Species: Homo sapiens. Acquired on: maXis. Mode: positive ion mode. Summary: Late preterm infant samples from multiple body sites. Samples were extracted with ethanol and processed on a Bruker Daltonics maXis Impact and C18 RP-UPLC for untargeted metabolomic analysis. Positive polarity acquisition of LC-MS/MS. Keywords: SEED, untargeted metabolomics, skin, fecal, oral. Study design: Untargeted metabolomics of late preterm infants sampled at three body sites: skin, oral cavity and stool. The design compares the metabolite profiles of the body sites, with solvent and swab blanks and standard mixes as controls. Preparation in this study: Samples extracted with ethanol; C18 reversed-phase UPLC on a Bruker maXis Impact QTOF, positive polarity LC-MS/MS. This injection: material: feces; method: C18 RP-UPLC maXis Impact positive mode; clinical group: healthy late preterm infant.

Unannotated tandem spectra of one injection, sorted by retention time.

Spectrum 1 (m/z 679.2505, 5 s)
337.1046: 0.52
338.1078: 0.09
365.1363: 1.00
366.1395: 0.29
367.1424: 0.03

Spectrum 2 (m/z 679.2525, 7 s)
337.1044: 0.51
338.1066: 0.10
365.1363: 1.00
366.1396: 0.22
367.1419: 0.03
391.0887: 0.03

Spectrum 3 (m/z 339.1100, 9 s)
105.0342: 0.36
163.0760: 0.20
179.0032: 0.05
215.0267: 0.04
337.1042: 1.00
339.1084: 0.05

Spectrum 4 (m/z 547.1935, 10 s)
233.0793: 0.13
234.0833: 0.03
337.1041: 1.00
338.1086: 0.20
339.1142: 0.02

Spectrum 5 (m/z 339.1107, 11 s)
105.0328: 0.27
149.0123: 0.05
149.0599: 0.05
150.9871: 0.03
163.0782: 0.11
337.0322: 0.03
337.1051: 1.00
339.1077: 0.04

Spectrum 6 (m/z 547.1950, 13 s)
138.0555: 0.13
203.0474: 0.03
204.0844: 0.03
233.0775: 0.22
234.0782: 0.03
234.9617: 0.05
250.9418: 0.04
317.0796: 0.06
337.1055: 1.00
338.1073: 0.22
339.1078: 0.03
399.0777: 0.07

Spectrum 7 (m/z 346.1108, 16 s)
97.0279: 0.27
105.0331: 0.20
127.0405: 0.23
143.0189: 0.42
145.0377: 0.23
155.0193: 0.26
161.0298: 0.69
173.0289: 0.55
174.0429: 0.26
183.0510: 0.53
185.0298: 0.48
187.0452: 0.35
191.0375: 0.22
192.0554: 0.31
203.0426: 0.37
215.0410: 0.28
221.0495: 0.27
245.0513: 1.00
246.0517: 0.29
257.0500: 0.20
263.0608: 0.63
264.0660: 0.24

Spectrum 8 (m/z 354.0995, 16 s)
97.0299: 0.14
128.0222: 0.13
155.0265: 0.16
158.9949: 0.17
161.0280: 0.37
170.0339: 0.18
170.9976: 0.21
177.0065: 0.21
182.0339: 0.25
183.0478: 0.19
189.0066: 0.33
191.0394: 1.00
192.0526: 0.17
195.0175: 0.13
200.0443: 0.69
201.0079: 0.24
203.0505: 0.22
219.0185: 0.28
237.0298: 0.18
264.0682: 0.36
273.0724: 0.18
279.0384: 0.47

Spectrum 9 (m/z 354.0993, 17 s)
97.0275: 0.18
127.0407: 0.12
146.0230: 0.15
152.0219: 0.14
155.0274: 0.19
158.9961: 0.15
161.0269: 0.32
170.0349: 0.20
170.9959: 0.18
177.0075: 0.29
182.0326: 0.18
183.0463: 0.16
189.0068: 0.41
191.0398: 1.00
200.0446: 0.53
201.0069: 0.30
203.0416: 0.12
219.0167: 0.30
237.0268: 0.23
261.0273: 0.18
264.0695: 0.39
279.0378: 0.35

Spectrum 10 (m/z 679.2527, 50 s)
337.1046: 0.48
338.1074: 0.11
365.1360: 1.00
366.1400: 0.21
367.1362: 0.03

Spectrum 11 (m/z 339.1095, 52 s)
105.0336: 0.34
123.0447: 0.05
150.0615: 0.05
157.0819: 0.10
163.0764: 0.33
181.0406: 0.06
285.0626: 0.05
337.1038: 1.00
339.1092: 0.06

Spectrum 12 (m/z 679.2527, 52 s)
337.1039: 0.46
338.1070: 0.11
365.1358: 1.00
366.1404: 0.24
367.1459: 0.04

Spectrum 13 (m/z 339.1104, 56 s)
105.0333: 0.34
125.0949: 0.04
157.0747: 0.06
163.0734: 0.19
169.0130: 0.04
178.9988: 0.07
183.0985: 0.17
188.0727: 0.08
197.0137: 0.05
199.0622: 0.05
215.0224: 0.07
217.0736: 0.09
267.0544: 0.06
337.1042: 1.00
339.1064: 0.05

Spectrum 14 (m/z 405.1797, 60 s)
105.0348: 0.04
143.1063: 0.03
149.0612: 0.03
159.0335: 0.03
181.0543: 0.08
182.0548: 0.03
188.0741: 0.04
199.0632: 0.36
200.0791: 0.03
217.0746: 1.00
218.0772: 0.09
227.0570: 0.08
235.0860: 0.45
236.0860: 0.05
237.0809: 0.03
240.0870: 0.03
245.0701: 0.82
246.0743: 0.08
263.0796: 0.43
264.0837: 0.03
341.1620: 0.05
359.1789: 0.04

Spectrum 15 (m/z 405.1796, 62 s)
105.0354: 0.06
149.0594: 0.06
181.0543: 0.08
199.0629: 0.47
217.0743: 1.00
218.0753: 0.07
227.0597: 0.09
235.0861: 0.28
245.0699: 0.77
246.0733: 0.07
263.0804: 0.38
264.0800: 0.07
315.1179: 0.05
341.1575: 0.04

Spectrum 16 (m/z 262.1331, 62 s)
105.0342: 0.19
118.0467: 0.47
125.0956: 0.23
127.0514: 0.19
131.0002: 0.12
143.1084: 0.12
144.0624: 0.30
162.0822: 0.17
171.0853: 0.84
180.0916: 0.65
199.0647: 0.37
217.0738: 0.57
235.0854: 0.30
262.1347: 1.00

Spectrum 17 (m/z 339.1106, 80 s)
95.0506: 0.04
105.0344: 0.22
163.0759: 0.25
215.0221: 0.05
229.0431: 0.05
245.0710: 0.04
247.0490: 0.07
337.1051: 1.00
339.1090: 0.05

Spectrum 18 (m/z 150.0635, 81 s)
77.0400: 0.23
95.0496: 0.28
96.0523: 0.03
105.0354: 1.00
106.0418: 0.04
150.0641: 0.02

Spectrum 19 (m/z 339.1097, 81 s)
105.0331: 0.46
149.0605: 0.04
163.0246: 0.04
163.0753: 0.28
183.0983: 0.05
215.0226: 0.05
337.1051: 1.00

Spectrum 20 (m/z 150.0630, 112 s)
77.0402: 0.30
95.0497: 0.38
96.0526: 0.03
105.0349: 1.00
106.0390: 0.08

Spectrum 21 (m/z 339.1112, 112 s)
105.0345: 0.25
131.0017: 0.05
151.0085: 0.05
163.0764: 0.22
169.0473: 0.04
181.0448: 0.04
217.0301: 0.04
337.1045: 1.00
339.1152: 0.06

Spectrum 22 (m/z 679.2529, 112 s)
337.1044: 0.44
338.1069: 0.09
365.1362: 1.00
366.1396: 0.21
367.1402: 0.04

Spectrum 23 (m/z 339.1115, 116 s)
105.0344: 0.41
149.0573: 0.04
163.0739: 0.22
169.0518: 0.06
183.0651: 0.05
199.0275: 0.05
217.0354: 0.06
235.0484: 0.08
337.1052: 1.00
339.1121: 0.09

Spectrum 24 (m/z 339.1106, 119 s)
105.0332: 0.45
163.0746: 0.29
197.0129: 0.06
215.0224: 0.06
217.0402: 0.07
235.0498: 0.09
337.1051: 1.00

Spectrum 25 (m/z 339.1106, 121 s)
95.0514: 0.04
105.0338: 0.26
149.0583: 0.03
163.0749: 0.16
197.0117: 0.03
215.0227: 0.05
217.0363: 0.06
235.0482: 0.08
267.0565: 0.05
337.1048: 1.00
339.1070: 0.05

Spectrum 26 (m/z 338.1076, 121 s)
105.0349: 0.55
215.0235: 0.35
217.0386: 0.18
245.0742: 0.23
338.1120: 1.00

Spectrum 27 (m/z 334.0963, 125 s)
105.0335: 0.24
149.0594: 1.00
150.0631: 0.09
197.0124: 0.02

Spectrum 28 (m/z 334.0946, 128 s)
105.0332: 0.29
149.0595: 1.00
150.0625: 0.09

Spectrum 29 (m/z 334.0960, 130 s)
105.0337: 0.35
149.0591: 1.00
150.0636: 0.14
215.0221: 0.03

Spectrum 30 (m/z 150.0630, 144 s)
77.0391: 0.22
95.0491: 0.30
97.0282: 0.03
105.0350: 1.00
106.0424: 0.09

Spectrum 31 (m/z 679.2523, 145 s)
337.1038: 0.51
338.1089: 0.11
365.1356: 1.00
366.1390: 0.21
367.1411: 0.04

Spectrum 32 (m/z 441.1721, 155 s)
105.0322: 0.04
185.0400: 0.04
201.0359: 0.03
202.0420: 0.02
204.0787: 0.05
229.0720: 0.03
233.0766: 0.15
259.0807: 0.03
267.0553: 0.02
279.0889: 0.02
279.1158: 0.02
334.0951: 0.03
337.1023: 0.03
439.2213: 0.02
441.1719: 1.00

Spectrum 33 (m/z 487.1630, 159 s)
209.0782: 0.44
210.0811: 0.04
226.0230: 0.04
301.0731: 1.00
302.0760: 0.17
303.0699: 0.05

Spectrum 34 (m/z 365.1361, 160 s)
105.0311: 0.04
179.0042: 0.05
187.0718: 0.05
217.0711: 0.08
243.0976: 0.05
261.0625: 0.06
305.1566: 0.40
306.1620: 0.08
347.1647: 0.09
353.0595: 0.04
363.1616: 1.00
365.1355: 0.47

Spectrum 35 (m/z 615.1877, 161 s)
301.0721: 0.12
337.1049: 1.00
338.1082: 0.22
339.1121: 0.03

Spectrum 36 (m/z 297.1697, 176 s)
97.0743: 0.05
105.0323: 0.08
135.0814: 0.07
149.0223: 0.08
179.0010: 0.06
180.0038: 0.05
181.0483: 0.06
183.1130: 0.05
197.0117: 0.14
205.1690: 0.05
215.0240: 0.17
233.1641: 0.12
237.0752: 0.05
261.1581: 0.29
262.1597: 0.07
279.1697: 0.24
281.1859: 0.16
282.1922: 0.05
285.0689: 0.06
295.1519: 0.06
295.2016: 0.05
297.1698: 1.00

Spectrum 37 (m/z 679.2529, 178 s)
337.1041: 0.48
338.1101: 0.08
339.1146: 0.02
365.1358: 1.00
366.1397: 0.22
367.1387: 0.05

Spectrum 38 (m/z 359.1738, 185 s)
105.0335: 0.42
106.0359: 0.04
137.0576: 0.04
149.0606: 0.04
151.0827: 0.03
161.0598: 0.04
163.0749: 0.56
167.0388: 0.05
181.0499: 0.07
197.0468: 0.05
199.0626: 0.26
215.0581: 0.24
216.0636: 0.03
217.0747: 0.69
218.0809: 0.06
233.0695: 0.53
234.0784: 0.04
235.0852: 1.00
236.0890: 0.06
253.0939: 0.05
357.1936: 0.04
359.1726: 0.05

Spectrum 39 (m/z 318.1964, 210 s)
95.0487: 0.04
97.0646: 0.04
99.0447: 0.06
105.0336: 0.57
106.0378: 0.29
109.0633: 0.04
121.0994: 0.05
123.0450: 0.05
125.0958: 0.05
139.1094: 0.06
147.0794: 0.04
149.0595: 1.00
150.0629: 0.74
151.0651: 0.06
163.1142: 0.07
167.0334: 0.11
167.0685: 0.04
215.0219: 0.05
227.0580: 0.06
229.0730: 0.04
245.0704: 0.13
263.0790: 0.13

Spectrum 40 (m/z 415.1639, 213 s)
167.0715: 0.03
171.0327: 0.02
173.0596: 0.04
189.0428: 0.04
205.0859: 0.04
209.0479: 0.05
217.0825: 0.03
227.0587: 0.29
228.0609: 0.03
245.0694: 0.93
246.0733: 0.09
263.0799: 1.00
264.0833: 0.09
281.0896: 0.08
415.1648: 0.08

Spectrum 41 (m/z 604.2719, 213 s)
181.0495: 0.02
227.0585: 0.06
245.0694: 0.27
246.0730: 0.02
263.0800: 0.67
264.0835: 0.07
281.0908: 0.05
415.1641: 1.00
416.1672: 0.21
417.1664: 0.04
433.1740: 0.05

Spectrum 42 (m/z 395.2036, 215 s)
93.0703: 0.02
123.0799: 0.02
137.0538: 0.02
145.1032: 0.02
153.0540: 0.02
177.0886: 0.02
255.1089: 0.02
263.0811: 0.04
335.1463: 0.02
375.2233: 0.02
393.1893: 0.11
395.2040: 1.00

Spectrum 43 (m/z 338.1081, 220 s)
105.0335: 0.26
133.1068: 0.14
145.1006: 0.24
149.0599: 0.21
155.0352: 0.12
160.9958: 0.12
163.1110: 0.15
170.0566: 0.33
181.1209: 0.25
215.0240: 0.12
267.1572: 0.27
285.0674: 0.13
290.2113: 0.18
300.1973: 0.25
303.2037: 0.13
318.2053: 0.60
321.2195: 0.51
335.1854: 0.13
336.1489: 0.13
336.1879: 0.33
336.2164: 0.74
338.1079: 1.00

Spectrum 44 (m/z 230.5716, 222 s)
77.0393: 0.08
95.0491: 0.12
100.9907: 0.03
105.0341: 1.00
106.0368: 0.09
117.0013: 0.02
119.0016: 0.03
145.0170: 0.03
149.0594: 0.46
150.0627: 0.07
160.9905: 0.17
163.0276: 0.06
179.0018: 0.31
180.0057: 0.03
181.0378: 0.04
197.0122: 0.63
198.0137: 0.04
215.0221: 0.88
216.0254: 0.07

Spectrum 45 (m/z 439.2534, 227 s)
89.0600: 0.17
105.0352: 0.06
133.0860: 0.10
149.0629: 0.05
177.1102: 0.06
181.0494: 0.03
195.0107: 0.03
215.0254: 0.03
231.0984: 0.11
233.0364: 0.03
233.0785: 1.00
234.0835: 0.04
239.0005: 0.04
247.0853: 0.05
265.0145: 0.03
283.0275: 0.07
285.0674: 0.03
301.0963: 0.09
419.1977: 0.04
419.2519: 0.03
436.2371: 0.03
437.2524: 0.29

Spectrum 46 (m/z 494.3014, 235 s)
73.0289: 0.07
89.0608: 0.25
102.0676: 0.14
105.0341: 0.08
124.0804: 0.16
133.0850: 0.36
149.0596: 0.12
177.1124: 0.08
215.0238: 0.09
226.1083: 0.07
233.0738: 0.13
241.1330: 0.55
257.1286: 0.12
281.1317: 0.10
283.1532: 0.08
299.1375: 0.17
303.0355: 0.11
457.1596: 0.16
475.1712: 1.00
476.1743: 0.21
491.2267: 0.09
491.2656: 0.16

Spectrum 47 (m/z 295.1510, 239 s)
105.0334: 0.08
107.0493: 0.18
109.0998: 0.06
111.0791: 0.06
119.0837: 0.07
149.0973: 0.07
163.1115: 0.08
179.0002: 0.17
197.0123: 0.22
201.0199: 0.06
203.0552: 0.06
215.0208: 0.32
247.0874: 0.06
259.0865: 0.14
276.1951: 0.24
277.0936: 0.10
277.1456: 0.08
277.1934: 0.10
279.2033: 0.05
285.0654: 0.12
293.1750: 0.08
295.1514: 1.00

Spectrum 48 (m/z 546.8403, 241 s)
89.0594: 0.05
133.0865: 0.07
177.1123: 0.03
233.0785: 0.14
335.1859: 0.03
337.1041: 1.00
338.1087: 0.17
339.1111: 0.03
365.1343: 0.02

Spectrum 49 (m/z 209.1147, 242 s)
77.0404: 0.04
93.0713: 0.02
95.0475: 0.12
103.0544: 0.02
105.0336: 1.00
106.0374: 0.03
149.0595: 0.45
150.0641: 0.04

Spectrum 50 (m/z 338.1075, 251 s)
91.0537: 0.24
93.0694: 0.16
95.0482: 0.15
105.0349: 0.16
107.0851: 0.31
123.0804: 0.17
131.0840: 0.17
133.1012: 0.15
135.0774: 0.17
147.0843: 0.19
149.0568: 0.31
151.1115: 0.20
153.0871: 0.17
163.0746: 0.18
179.0715: 0.16
197.0095: 0.23
215.0226: 0.29
257.0734: 0.16
276.1180: 0.19
320.1957: 0.21
336.1918: 0.27
338.1072: 1.00

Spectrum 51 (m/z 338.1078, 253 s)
98.9744: 0.63
105.0345: 0.24
107.0492: 0.70
107.0841: 0.20
117.0693: 0.18
133.0998: 0.30
135.0832: 0.21
147.1177: 0.23
149.0610: 0.28
153.0941: 0.19
158.9976: 0.31
159.0813: 0.18
177.0055: 0.53
198.0183: 0.21
247.0846: 0.57
285.0616: 0.19
335.1776: 0.22
336.1860: 0.69
338.1082: 1.00

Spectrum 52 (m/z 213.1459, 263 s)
77.0399: 0.06
91.0564: 0.03
95.0502: 0.15
95.0872: 0.02
105.0341: 1.00
105.0697: 0.02
106.0383: 0.08
149.0598: 0.38
150.0626: 0.04

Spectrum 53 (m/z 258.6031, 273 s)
77.0398: 0.04
95.0491: 0.05
105.0337: 1.00
106.0371: 0.12
131.0005: 0.03
133.0164: 0.03
160.9912: 0.10
163.0757: 0.37
164.0787: 0.05
179.0012: 0.28
180.0044: 0.02
191.0600: 0.03
197.0119: 0.41
198.0149: 0.03
211.0287: 0.05
215.0220: 0.64
216.0254: 0.06
229.0393: 0.03
233.0328: 0.05

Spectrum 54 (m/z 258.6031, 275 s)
77.0389: 0.03
95.0495: 0.03
105.0338: 1.00
106.0365: 0.09
133.0182: 0.03
160.9895: 0.07
163.0751: 0.37
164.0782: 0.04
179.0014: 0.17
180.0049: 0.02
197.0117: 0.35
198.0153: 0.04
209.0722: 0.03
211.0279: 0.04
215.0225: 0.59
216.0261: 0.05
229.0374: 0.04
233.0308: 0.04

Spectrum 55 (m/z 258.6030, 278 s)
95.0493: 0.05
105.0337: 0.77
106.0371: 0.08
112.9909: 0.03
131.0015: 0.03
133.0179: 0.02
149.0131: 0.03
160.9909: 0.14
163.0751: 0.28
164.0776: 0.05
179.0014: 0.35
180.0057: 0.03
189.0435: 0.03
191.0580: 0.04
197.0115: 0.64
198.0154: 0.06
207.0532: 0.02
209.0690: 0.02
215.0223: 1.00
216.0251: 0.08
233.0320: 0.06

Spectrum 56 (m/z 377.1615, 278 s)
105.0338: 0.23
145.0694: 0.11
154.0754: 0.05
160.9901: 0.08
173.0481: 0.03
179.0016: 0.22
191.0587: 0.11
197.0122: 0.40
197.0829: 0.23
206.0880: 0.12
209.0678: 0.12
215.0222: 0.68
216.0264: 0.06
233.0323: 0.05
255.0540: 0.04
258.1016: 1.00
259.1031: 0.04
277.0749: 0.09
295.0848: 0.51
296.0873: 0.07
313.0955: 0.31
314.1017: 0.03

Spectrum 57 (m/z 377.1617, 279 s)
105.0341: 0.30
145.0689: 0.10
149.0593: 0.08
160.9913: 0.09
163.0747: 0.07
179.0016: 0.28
189.0421: 0.05
191.0571: 0.10
197.0120: 0.45
197.0816: 0.24
198.0176: 0.06
206.0888: 0.14
209.0680: 0.10
215.0217: 0.71
255.0548: 0.07
258.1019: 1.00
259.1044: 0.06
277.0740: 0.09
295.0851: 0.51
296.0864: 0.05
313.0954: 0.27
319.0493: 0.05

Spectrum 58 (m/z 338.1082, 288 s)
91.0532: 0.41
105.0336: 0.28
107.0530: 0.24
117.0728: 0.37
139.1120: 0.30
149.0589: 0.58
161.1298: 0.25
179.0024: 0.39
215.0211: 0.35
245.0717: 0.36
247.0852: 0.52
338.1082: 1.00

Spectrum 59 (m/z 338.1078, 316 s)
105.0328: 0.39
121.0998: 0.24
149.0588: 0.48
151.0765: 0.17
195.0895: 0.24
197.0121: 0.23
215.0220: 0.24
223.0945: 0.16
245.0711: 0.23
335.1853: 0.38
336.1873: 0.47
338.1087: 1.00

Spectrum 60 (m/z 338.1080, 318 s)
85.0297: 0.46
95.0873: 0.24
105.0331: 0.54
121.1026: 0.19
123.0451: 0.19
125.0947: 0.20
131.0848: 0.21
149.0581: 0.27
160.9914: 0.23
163.0730: 0.20
197.0143: 0.21
209.0797: 0.17
215.0066: 0.20
215.0269: 0.23
336.1901: 0.24
336.2201: 0.25
338.1093: 1.00

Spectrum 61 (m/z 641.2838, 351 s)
125.0958: 0.05
149.0587: 0.05
189.1119: 0.05
227.1266: 0.54
228.1320: 0.08
245.0704: 0.08
263.0804: 0.33
277.2148: 0.06
295.2289: 0.11
301.0983: 0.08
331.1847: 0.14
335.2184: 0.20
336.2232: 0.06
337.1024: 0.10
415.1642: 0.14
416.1705: 0.06
453.1799: 0.73
454.1828: 0.20
471.1871: 0.33
472.1943: 0.07
639.3347: 0.15
641.2845: 1.00

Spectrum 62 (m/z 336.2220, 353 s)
93.0704: 0.23
95.0488: 0.32
105.0329: 0.85
149.0112: 0.29
149.0596: 1.00
150.0663: 0.22
151.0663: 0.32
197.0130: 0.56
215.0211: 0.64
217.0711: 0.27
247.0818: 0.23
294.2398: 0.22
336.2222: 0.85

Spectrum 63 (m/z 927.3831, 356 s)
305.1899: 0.02
365.2108: 0.04
366.2115: 0.01
369.1871: 0.01
425.2270: 0.03
426.2327: 0.01
507.2320: 0.01
611.2768: 0.01
612.2852: 0.01
613.2740: 0.02
613.3223: 0.02
627.2816: 0.01
687.3036: 0.02
747.3304: 0.04
748.3225: 0.01
807.3483: 0.09
808.3456: 0.04
867.3638: 0.25
868.3667: 0.12
869.3695: 0.03
925.5312: 0.01
927.3832: 1.00
